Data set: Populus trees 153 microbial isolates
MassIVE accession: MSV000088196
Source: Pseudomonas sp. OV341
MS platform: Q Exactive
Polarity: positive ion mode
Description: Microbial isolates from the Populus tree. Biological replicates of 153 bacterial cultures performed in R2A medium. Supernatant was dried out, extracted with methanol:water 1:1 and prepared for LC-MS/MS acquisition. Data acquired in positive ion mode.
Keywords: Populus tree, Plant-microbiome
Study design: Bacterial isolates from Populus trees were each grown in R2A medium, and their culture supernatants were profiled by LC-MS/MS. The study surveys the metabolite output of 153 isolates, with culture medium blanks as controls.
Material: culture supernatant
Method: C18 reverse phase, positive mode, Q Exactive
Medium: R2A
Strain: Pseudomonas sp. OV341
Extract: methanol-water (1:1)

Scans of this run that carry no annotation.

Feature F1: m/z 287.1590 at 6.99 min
  101.060 : 6
  109.101 : 7
  111.080 : 8
  113.060 : 10
  115.075 : 5
  120.080 : 5
  123.080 : 11
  123.117 : 5
  125.060 : 8
  125.096 : 7
  137.096 : 6
  149.096 : 5
  153.091 : 6
  165.091 : 8
  168.103 : 6
  169.086 : 7
  179.107 : 8
  183.102 : 6
  245.128 : 8
  251.201 : 8
  269.258 : 8
  287.159 : 100
